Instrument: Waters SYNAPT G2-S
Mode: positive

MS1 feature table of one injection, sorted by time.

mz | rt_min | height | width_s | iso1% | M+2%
119.014 | 8.19 | 9.8e2 | 7 | - | -
834.222 | 8.25 | 9.7e2 | 4 | 49 | 16
684.187 | 8.26 | 1.7e3 | 35 | - | -
686.186 | 8.26 | 9.7e2 | 14 | - | -
160.046 | 8.31 | 2.8e3 | 38 | 9 | -
78.984 | 8.47 | 1.3e3 | 1 | - | -
297.141 | 8.60 | 9.5e2 | 11 | - | -
237.055 | 8.61 | 9.1e2 | 13 | - | -
760.203 | 8.62 | 9.8e2 | 33 | - | -
551.327 | 8.66 | 1.5e3 | 6 | 39 | -
410.317 | 8.66 | 1.1e3 | 6 | 26 | -
357.271 | 8.69 | 8.0e3 | 6 | 25 | -
498.277 | 8.74 | 1.4e4 | 8 | 28 | 9
337.245 | 8.74 | 2.2e3 | 8 | 26 | -
538.268 | 8.74 | 2.0e3 | 10 | - | -
1049.594 | 8.74 | 1.0e3 | 8 | 50 | -
462.257 | 8.75 | 3.3e4 | 8 | 24 | 8
533.314 | 8.75 | 3.0e4 | 8 | 26 | 9
480.267 | 8.75 | 1.1e4 | 8 | 29 | 8
517.290 | 8.75 | 7.4e3 | 8 | 24 | 7
554.241 | 8.75 | 4.3e3 | 7 | 29 | 20
1082.640 | 8.76 | 1.1e3 | 4 | 79 | 34
1048.592 | 8.77 | 1.9e3 | 5 | - | -
516.288 | 8.77 | 2.5e4 | 8 | - | -
1082.649 | 8.77 | 1.0e3 | 5 | - | -
982.617 | 8.78 | 1.1e3 | 5 | 74 | 27
965.590 | 8.79 | 1.7e3 | 4 | 41 | -
900.617 | 8.82 | 1.5e3 | 5 | - | -
321.251 | 8.82 | 1.5e3 | 5 | 29 | -
684.361 | 8.82 | 1.1e3 | 5 | 64 | 18
414.291 | 8.83 | 1.0e5 | 5 | 25 | 4
432.301 | 8.83 | 4.1e4 | 5 | 23 | 4
450.311 | 8.83 | 1.6e4 | 6 | 31 | 4
488.266 | 8.83 | 7.2e3 | 5 | 26 | 8
899.616 | 8.83 | 4.3e3 | 5 | 13 | -
472.293 | 8.83 | 3.9e3 | 5 | 21 | -
339.261 | 8.83 | 3.9e3 | 5 | 30 | 3
508.363 | 8.83 | 3.5e3 | 6 | 31 | 11
916.642 | 8.83 | 1.3e3 | 4 | 58 | -
411.102 | 8.85 | 1.1e3 | 33 | - | -
237.019 | 8.95 | 1.9e3 | 38 | 15 | -
427.068 | 8.95 | 1.0e3 | 4 | - | -
98.974 | 9.02 | 1.7e3 | 60 | - | -
92.999 | 9.05 | 9.6e2 | 11 | - | -
833.221 | 9.18 | 9.4e2 | 7 | - | -
760.202 | 9.45 | 9.2e2 | 11 | - | -
685.188 | 9.53 | 9.2e2 | 12 | - | -
160.046 | 9.59 | 3.0e3 | 20 | - | -
758.204 | 9.61 | 1.7e3 | 10 | - | -
249.071 | 9.61 | 5.0e3 | 109 | 15 | -
251.029 | 9.63 | 2.8e3 | 87 | - | -
426.312 | 9.72 | 1.8e4 | 8 | 26 | -
391.276 | 9.72 | 3.0e3 | 7 | 20 | -
567.323 | 9.72 | 2.9e3 | 8 | 42 | -
447.241 | 9.72 | 1.2e3 | 8 | 15 | -
585.332 | 9.72 | 9.6e2 | 9 | - | -
355.256 | 9.75 | 3.9e4 | 8 | 22 | 2
373.266 | 9.75 | 2.2e4 | 8 | 27 | 3
891.611 | 9.75 | 1.2e4 | 7 | 56 | -
834.590 | 9.75 | 4.1e3 | 6 | 49 | -
643.335 | 9.75 | 1.1e3 | 7 | 40 | -
466.306 | 9.79 | 7.4e4 | 7 | 26 | 4
412.276 | 9.79 | 6.5e4 | 7 | 24 | 3
430.286 | 9.79 | 4.4e4 | 7 | 25 | 5
448.296 | 9.79 | 2.4e4 | 7 | 24 | 4
948.631 | 9.79 | 1.8e4 | 6 | 55 | 17
504.261 | 9.79 | 9.5e3 | 7 | - | -
337.245 | 9.79 | 8.6e3 | 7 | 22 | 5
483.332 | 9.79 | 6.5e3 | 7 | 33 | -
488.287 | 9.79 | 5.8e3 | 7 | 33 | 4
700.353 | 9.79 | 2.3e3 | 7 | 41 | 13
319.236 | 9.79 | 2.2e3 | 9 | - | -
931.604 | 9.79 | 2.1e3 | 6 | 62 | -
969.560 | 9.79 | 1.3e3 | 5 | - | -
953.584 | 9.79 | 1.1e3 | 5 | - | -
524.358 | 9.80 | 2.6e3 | 9 | 31 | -
506.262 | 9.80 | 1.2e3 | 7 | - | -
411.103 | 9.85 | 1.5e3 | 8 | - | -
160.046 | 10.01 | 3.3e3 | 42 | - | -
236.058 | 10.01 | 2.1e3 | 38 | - | -
212.091 | 10.01 | 9.5e2 | 18 | - | -
161.041 | 10.02 | 1.4e3 | 5 | 11 | -
304.293 | 10.04 | 1.9e3 | 57 | - | -
684.187 | 10.04 | 1.3e3 | 58 | - | -
685.187 | 10.10 | 9.9e2 | 15 | - | -
237.054 | 10.12 | 1.1e3 | 2 | - | -
235.056 | 10.12 | 2.0e4 | 176 | - | -
523.325 | 10.12 | 1.5e3 | 5 | - | -
684.192 | 10.19 | 1.2e3 | 2 | - | -
251.031 | 10.25 | 1.9e3 | 6 | - | -
391.046 | 10.29 | 1.0e3 | 13 | - | -
445.077 | 10.29 | 1.2e3 | 23 | - | -
758.204 | 10.30 | 1.3e3 | 21 | - | -
409.057 | 10.33 | 1.9e3 | 22 | 29 | -
428.069 | 10.37 | 1.1e3 | 16 | - | -
251.032 | 10.46 | 9.3e2 | 2 | - | -
98.974 | 10.47 | 1.3e4 | 29 | - | -
311.040 | 10.47 | 1.5e3 | 25 | - | -
256.959 | 10.47 | 4.2e3 | 22 | - | -
158.993 | 10.47 | 3.2e3 | 27 | 9 | -
251.022 | 10.49 | 4.3e3 | 30 | - | -
139.999 | 10.49 | 3.7e3 | 29 | - | -
427.067 | 10.50 | 4.7e3 | 26 | - | -
758.208 | 10.56 | 1.1e3 | 7 | - | -
759.206 | 10.67 | 9.0e2 | 14 | - | -
261.055 | 10.94 | 2.9e3 | 74 | - | -
160.046 | 10.95 | 3.5e3 | 39 | - | -
411.102 | 10.96 | 9.3e2 | 15 | - | -
251.029 | 11.00 | 2.4e3 | 22 | 17 | 11
298.173 | 11.01 | 1.0e3 | 12 | - | -
759.204 | 11.02 | 1.0e3 | 21 | - | -
758.204 | 11.05 | 1.3e3 | 28 | - | -
119.014 | 11.13 | 1.2e3 | 5 | - | -
832.226 | 11.14 | 9.3e2 | 3 | - | -
411.102 | 11.18 | 1.1e3 | 34 | - | -
141.034 | 11.19 | 1.3e3 | 13 | - | -
297.141 | 11.24 | 9.6e2 | 22 | - | -
160.046 | 11.25 | 3.3e3 | 7 | - | -
236.058 | 11.25 | 1.9e3 | 36 | 27 | -
349.106 | 11.35 | 1.2e3 | 16 | - | -
346.172 | 11.50 | 1.2e3 | 126 | - | -
335.090 | 11.59 | 6.8e3 | 335 | - | -
336.092 | 11.62 | 1.7e3 | 63 | - | -
759.206 | 11.64 | 9.1e2 | 11 | - | -
758.204 | 11.64 | 1.1e3 | 21 | - | -
115.019 | 11.65 | 1.5e3 | 12 | - | -
119.014 | 11.65 | 9.4e2 | 9 | - | -
159.044 | 11.68 | 3.7e4 | 398 | 11 | -
149.024 | 11.68 | 2.4e3 | 181 | 11 | 6
237.020 | 11.68 | 2.0e3 | 132 | - | -
346.174 | 11.69 | 9.4e2 | 3 | - | -
129.034 | 11.72 | 1.1e3 | 25 | - | -
758.205 | 11.84 | 9.4e2 | 8 | - | -
251.030 | 11.87 | 1.6e3 | 3 | - | -
684.191 | 11.89 | 9.6e2 | 2 | - | -
684.192 | 11.93 | 1.0e3 | 3 | - | -
685.189 | 11.96 | 9.1e2 | 4 | - | -
78.983 | 12.00 | 2.8e3 | 299 | - | -
191.070 | 12.06 | 1.8e3 | 48 | - | -
758.205 | 12.07 | 1.1e3 | 9 | - | -
336.090 | 12.18 | 9.5e2 | 5 | - | -
758.204 | 12.39 | 9.6e2 | 11 | - | -
684.187 | 12.53 | 9.1e2 | 5 | - | -
684.188 | 12.59 | 1.0e3 | 7 | - | -
92.999 | 12.70 | 9.6e2 | 13 | - | -
251.028 | 12.75 | 1.0e3 | 2 | - | -
115.019 | 12.91 | 1.2e3 | 8 | - | -
684.187 | 13.04 | 1.0e3 | 37 | - | -
160.046 | 13.05 | 3.7e3 | 58 | - | -
103.019 | 13.18 | 9.2e2 | 8 | - | -
129.034 | 13.61 | 1.0e3 | 10 | - | -
684.187 | 13.69 | 1.0e3 | 3 | - | -
131.013 | 13.84 | 3.7e3 | 115 | - | -
103.019 | 13.84 | 9.3e2 | 5 | - | -
116.998 | 13.86 | 3.5e3 | 246 | - | -
129.034 | 14.03 | 1.0e3 | 16 | - | -
161.041 | 14.05 | 1.4e3 | 30 | - | -
135.008 | 14.35 | 6.1e3 | 317 | - | -
160.046 | 14.35 | 4.0e3 | 119 | - | -
360.356 | 14.55 | 1.1e3 | 1 | - | -
251.029 | 14.77 | 9.5e2 | 24 | - | -
304.294 | 14.86 | 1.1e3 | 6 | - | -
177.054 | 15.08 | 3.9e3 | 186 | - | -
346.173 | 15.22 | 9.8e2 | 5 | - | -
160.046 | 15.39 | 3.7e3 | 50 | - | -
336.092 | 15.71 | 1.2e3 | 7 | - | -
758.204 | 15.74 | 1.1e3 | 4 | - | -
612.170 | 15.88 | 1.1e3 | 5 | - | -
686.187 | 15.92 | 3.5e3 | 16 | 48 | -
834.221 | 15.92 | 1.1e3 | 3 | - | -
685.189 | 15.95 | 4.4e3 | 16 | - | -
762.202 | 16.05 | 1.6e3 | 13 | - | -
497.049 | 16.06 | 9.3e2 | 23 | - | -
759.206 | 16.08 | 9.3e3 | 16 | - | -
908.236 | 16.08 | 1.2e3 | 5 | - | -
760.204 | 16.08 | 7.5e3 | 17 | - | -
758.205 | 16.11 | 1.3e4 | 16 | - | -
761.203 | 16.11 | 3.4e3 | 16 | - | -
261.055 | 16.11 | 1.4e3 | 45 | - | -
263.101 | 16.14 | 9.3e2 | 26 | - | -
874.248 | 16.19 | 2.0e3 | 14 | - | -
981.250 | 16.20 | 1.0e3 | 4 | - | -
982.255 | 16.22 | 1.3e3 | 3 | - | -
873.247 | 16.22 | 2.4e3 | 11 | - | -
837.218 | 16.22 | 9.6e2 | 13 | 32 | -
876.246 | 16.23 | 9.5e2 | 10 | - | -
832.222 | 16.23 | 1.4e4 | 16 | 76 | 66
514.524 | 16.24 | 9.6e2 | 5 | - | -
875.247 | 16.26 | 1.7e3 | 11 | - | -
875.239 | 16.30 | 1.4e3 | 7 | - | -
1022.281 | 16.39 | 1.6e3 | 3 | - | -
911.235 | 16.39 | 1.6e3 | 13 | - | -
536.153 | 16.40 | 9.6e2 | 11 | - | -
906.239 | 16.41 | 1.6e4 | 16 | 86 | -
910.236 | 16.41 | 3.4e3 | 14 | - | -
949.263 | 16.41 | 3.4e3 | 14 | - | -
908.238 | 16.42 | 1.2e4 | 16 | 51 | -
948.264 | 16.42 | 4.1e3 | 10 | - | -
950.263 | 16.42 | 2.1e3 | 12 | 45 | -
550.616 | 16.42 | 1.2e3 | 16 | - | -
947.264 | 16.43 | 4.0e3 | 15 | - | -
984.253 | 16.58 | 4.6e3 | 17 | - | -
1023.280 | 16.58 | 4.0e3 | 18 | - | -
1059.274 | 16.58 | 1.1e3 | 7 | - | -
980.255 | 16.58 | 1.8e4 | 17 | 95 | 90
983.254 | 16.60 | 8.6e3 | 17 | - | -
1021.281 | 16.60 | 4.4e3 | 18 | 98 | -
1024.280 | 16.60 | 2.4e3 | 19 | 56 | -
985.252 | 16.60 | 2.0e3 | 18 | 31 | 20
1054.273 | 16.76 | 1.6e4 | 21 | 105 | 95
1095.298 | 16.76 | 4.8e3 | 17 | 96 | -
1098.298 | 16.76 | 2.8e3 | 16 | - | -
305.296 | 16.76 | 9.5e2 | 13 | - | -
1060.268 | 16.78 | 1.1e3 | 13 | - | -
1059.271 | 16.82 | 2.2e3 | 20 | - | -
761.202 | 16.82 | 1.3e3 | 39 | - | -
1130.289 | 16.88 | 7.5e3 | 10 | 72 | 45
1097.298 | 16.88 | 4.6e3 | 15 | - | -
1169.316 | 16.88 | 1.9e3 | 11 | - | -
1172.317 | 16.88 | 1.7e3 | 7 | 72 | 42
1099.297 | 16.88 | 1.6e3 | 16 | 42 | -
458.462 | 16.88 | 1.4e3 | 21 | - | -
1059.272 | 16.97 | 9.9e2 | 4 | - | -
834.225 | 16.98 | 1.3e3 | 2 | - | -
1095.298 | 16.98 | 1.4e3 | 5 | - | -
1058.273 | 17.00 | 1.5e3 | 5 | - | -
1132.291 | 17.01 | 2.4e3 | 4 | - | -
1128.288 | 17.16 | 6.8e3 | 39 | - | -
1173.308 | 17.16 | 1.8e3 | 10 | - | -
948.259 | 17.22 | 9.4e2 | 6 | - | -
1129.289 | 17.23 | 8.2e3 | 39 | - | -
444.046 | 17.25 | 1.7e3 | 54 | - | -
1169.312 | 17.25 | 3.2e3 | 16 | 113 | -
835.218 | 17.25 | 1.2e3 | 12 | - | -
1054.271 | 17.26 | 1.9e3 | 11 | - | -
873.243 | 17.26 | 1.1e3 | 3 | - | -
1171.312 | 17.26 | 3.6e3 | 23 | 65 | -
1173.316 | 17.27 | 1.4e3 | 3 | 45 | -
906.237 | 17.30 | 2.5e3 | 42 | - | -
499.045 | 17.30 | 1.9e3 | 18 | - | -
909.235 | 17.30 | 1.1e3 | 21 | - | -
1173.308 | 17.31 | 1.2e3 | 6 | 63 | -
1055.272 | 17.31 | 1.8e3 | 28 | - | -
1021.277 | 17.38 | 1.2e3 | 21 | - | -
1172.320 | 17.42 | 1.3e3 | 3 | 53 | 35
448.040 | 17.42 | 1.1e3 | 33 | - | -
762.196 | 17.42 | 9.5e2 | 2 | - | -
908.235 | 17.48 | 1.9e3 | 24 | - | -
949.268 | 17.51 | 9.5e2 | 2 | - | -
503.039 | 17.53 | 9.2e2 | 5 | - | -
983.251 | 17.57 | 1.1e3 | 34 | - | -
873.245 | 17.60 | 1.6e3 | 27 | 54 | -
501.042 | 17.60 | 1.5e3 | 54 | - | -
1170.318 | 17.64 | 1.5e3 | 2 | - | -
907.245 | 17.70 | 1.6e3 | 3 | - | -
1057.271 | 17.70 | 1.0e3 | 9 | - | -
875.244 | 17.70 | 1.2e3 | 8 | - | -
1130.288 | 17.74 | 1.8e3 | 12 | - | -
497.048 | 17.74 | 1.7e3 | 221 | - | -
1022.287 | 17.75 | 1.1e3 | 2 | - | -
1128.293 | 17.75 | 1.3e3 | 2 | - | -
1057.271 | 17.78 | 1.4e3 | 5 | - | -
613.170 | 17.78 | 1.0e3 | 2 | - | -
284.324 | 17.78 | 1.0e3 | 44 | - | -
1129.293 | 17.85 | 1.2e3 | 5 | - | -
116.998 | 17.86 | 1.5e3 | 66 | - | -
149.023 | 17.86 | 1.4e3 | 28 | - | -
982.253 | 17.86 | 1.9e3 | 30 | - | -
1054.276 | 17.87 | 1.6e3 | 3 | - | -
874.246 | 17.87 | 1.6e3 | 22 | - | -
1057.272 | 17.87 | 9.9e2 | 2 | - | -
214.248 | 17.92 | 9.9e2 | 40 | - | -
947.262 | 17.93 | 1.9e3 | 15 | - | -
486.492 | 17.95 | 1.2e3 | 40 | - | -
688.182 | 18.03 | 1.2e3 | 2 | 24 | -
688.188 | 18.06 | 9.8e2 | 5 | 29 | -
1097.296 | 18.09 | 1.3e3 | 48 | - | -
950.262 | 18.09 | 9.9e2 | 6 | - | -
1021.280 | 18.09 | 1.9e3 | 23 | - | -
499.045 | 18.09 | 2.0e3 | 213 | 11 | -
1055.280 | 18.09 | 1.1e3 | 4 | - | -
515.526 | 18.10 | 9.4e2 | 34 | - | -
191.069 | 18.11 | 9.1e2 | 9 | - | -
448.040 | 18.15 | 1.2e3 | 31 | - | -
284.325 | 18.16 | 1.1e3 | 12 | - | -
876.245 | 18.16 | 9.8e2 | 37 | - | -
1095.311 | 18.17 | 9.6e2 | 3 | - | -
950.265 | 18.17 | 1.0e3 | 3 | - | -
982.258 | 18.20 | 1.4e3 | 2 | - | -
446.043 | 18.20 | 1.8e3 | 257 | - | -
980.259 | 18.26 | 1.4e3 | 6 | - | -
688.183 | 18.27 | 1.1e3 | 21 | - | -
448.040 | 18.30 | 1.2e3 | 41 | - | -
981.255 | 18.32 | 2.0e3 | 16 | - | -
1023.272 | 18.33 | 1.3e3 | 3 | - | -
762.199 | 18.33 | 1.0e3 | 7 | 34 | -
458.463 | 18.33 | 1.7e3 | 2 | - | -
1057.271 | 18.33 | 1.2e3 | 3 | - | -
949.262 | 18.37 | 1.8e3 | 29 | - | -
1170.316 | 18.37 | 9.9e2 | 12 | - | -
835.225 | 18.39 | 9.9e2 | 4 | - | -
983.253 | 18.39 | 1.1e3 | 71 | - | -
981.256 | 18.44 | 1.6e3 | 7 | - | -
982.258 | 18.44 | 1.9e3 | 2 | - | -
1171.313 | 18.45 | 1.1e3 | 20 | - | -
761.201 | 18.46 | 1.8e3 | 11 | - | -
1024.279 | 18.46 | 1.1e3 | 32 | - | -
1129.284 | 18.50 | 9.7e2 | 4 | - | -
835.219 | 18.55 | 1.4e3 | 14 | - | -
1098.291 | 18.55 | 9.5e2 | 4 | - | -
1130.294 | 18.56 | 1.0e3 | 4 | - | -
1023.286 | 18.57 | 1.3e3 | 3 | - | -
1170.315 | 18.58 | 1.1e3 | 9 | - | -
982.254 | 18.61 | 2.0e3 | 22 | - | -
833.221 | 18.63 | 2.9e3 | 134 | - | -
1095.305 | 18.63 | 1.0e3 | 6 | - | -
1023.276 | 18.64 | 1.7e3 | 5 | - | -
1097.305 | 18.67 | 1.2e3 | 2 | - | -
950.271 | 18.69 | 1.2e3 | 2 | - | -
950.260 | 18.70 | 1.2e3 | 7 | - | -
1057.270 | 18.70 | 1.1e3 | 10 | 40 | -
1129.288 | 18.72 | 1.2e3 | 10 | - | -
874.247 | 18.72 | 2.3e3 | 31 | - | -
1170.314 | 18.73 | 1.4e3 | 8 | - | -
907.238 | 18.73 | 2.4e3 | 70 | - | -
1172.313 | 18.73 | 9.1e2 | 5 | - | -
1055.272 | 18.74 | 1.8e3 | 42 | - | -
906.240 | 18.78 | 2.1e3 | 7 | - | -
950.266 | 18.84 | 1.0e3 | 3 | - | -
1024.279 | 18.86 | 1.0e3 | 11 | - | -
284.325 | 18.87 | 1.1e3 | 47 | - | -
874.249 | 18.88 | 1.9e3 | 3 | - | -
501.043 | 18.88 | 1.7e3 | 111 | - | -
1169.312 | 18.89 | 9.4e2 | 7 | - | -
538.151 | 18.90 | 1.0e3 | 21 | - | -
1095.297 | 18.93 | 1.4e3 | 59 | - | -
1021.287 | 19.05 | 1.8e3 | 3 | - | -
762.201 | 19.06 | 9.6e2 | 9 | - | -
908.237 | 19.06 | 2.1e3 | 69 | - | -
1096.300 | 19.06 | 1.7e3 | 32 | - | -
950.261 | 19.06 | 1.2e3 | 14 | - | -
1171.319 | 19.07 | 1.1e3 | 3 | - | -
799.235 | 19.09 | 9.1e2 | 5 | - | -
1054.272 | 19.09 | 2.0e3 | 38 | - | -
1057.271 | 19.10 | 1.0e3 | 25 | - | -
346.172 | 19.10 | 9.6e2 | 11 | - | -
950.263 | 19.12 | 1.1e3 | 5 | - | -
515.526 | 19.17 | 1.1e3 | 34 | - | -
444.047 | 19.17 | 1.6e3 | 84 | - | -
336.092 | 19.17 | 9.2e2 | 4 | - | -
983.262 | 19.17 | 9.1e2 | 4 | - | -
1171.316 | 19.17 | 1.2e3 | 8 | - | -
1129.290 | 19.27 | 1.3e3 | 21 | - | -
909.243 | 19.28 | 1.0e3 | 5 | - | -
1022.282 | 19.35 | 2.2e3 | 84 | - | -
1128.290 | 19.35 | 1.1e3 | 12 | - | -
1169.312 | 19.38 | 1.0e3 | 6 | - | -
947.263 | 19.38 | 2.8e3 | 81 | - | -
1129.291 | 19.41 | 1.4e3 | 32 | - | -
1170.316 | 19.41 | 1.1e3 | 46 | - | -
1096.305 | 19.43 | 1.3e3 | 6 | - | -
1057.274 | 19.45 | 1.1e3 | 10 | - | -
191.070 | 19.54 | 9.4e2 | 15 | - | -
1169.315 | 19.55 | 1.1e3 | 18 | - | -
160.048 | 19.55 | 9.3e2 | 4 | - | -
800.229 | 19.56 | 9.2e2 | 9 | - | -
761.206 | 19.57 | 1.8e3 | 9 | - | -
538.151 | 19.57 | 1.1e3 | 18 | - | -
1057.273 | 19.58 | 1.1e3 | 4 | - | -
1023.292 | 19.59 | 1.3e3 | 3 | - | -
1021.281 | 19.59 | 2.2e3 | 76 | - | -
909.237 | 19.59 | 1.2e3 | 17 | - | -
1172.316 | 19.65 | 9.4e2 | 24 | - | -
1131.290 | 19.74 | 9.5e2 | 7 | - | -
799.230 | 19.75 | 1.3e3 | 42 | 58 | -
346.172 | 19.75 | 9.4e2 | 25 | - | -
459.468 | 19.75 | 9.6e2 | 2 | - | -
761.203 | 19.76 | 1.9e3 | 26 | - | -
950.263 | 19.88 | 1.5e3 | 56 | - | -
1169.315 | 19.88 | 1.0e3 | 16 | - | -
1057.273 | 19.91 | 1.3e3 | 27 | - | -
515.526 | 19.92 | 1.4e3 | 40 | - | -
906.238 | 19.97 | 2.8e3 | 61 | - | -
240.264 | 19.97 | 1.2e3 | 12 | - | -
1096.299 | 19.98 | 1.6e3 | 38 | - | -
909.236 | 19.98 | 1.0e3 | 10 | - | -
459.466 | 20.03 | 1.2e3 | 4 | - | -
1056.272 | 20.05 | 1.5e3 | 10 | - | -
1129.292 | 20.05 | 1.2e3 | 13 | - | -
1024.278 | 20.11 | 1.3e3 | 17 | - | -
1170.316 | 20.11 | 1.2e3 | 10 | 62 | -
983.254 | 20.12 | 1.4e3 | 56 | - | -
1098.295 | 20.12 | 1.0e3 | 4 | - | -
1130.289 | 20.12 | 1.6e3 | 8 | - | -
1129.296 | 20.14 | 1.1e3 | 3 | - | -
1097.296 | 20.14 | 1.7e3 | 38 | - | -
799.229 | 20.14 | 1.5e3 | 10 | - | -
160.048 | 20.16 | 1.3e3 | 7 | - | -
948.265 | 20.26 | 2.6e3 | 143 | - | -
688.184 | 20.27 | 1.2e3 | 55 | - | -
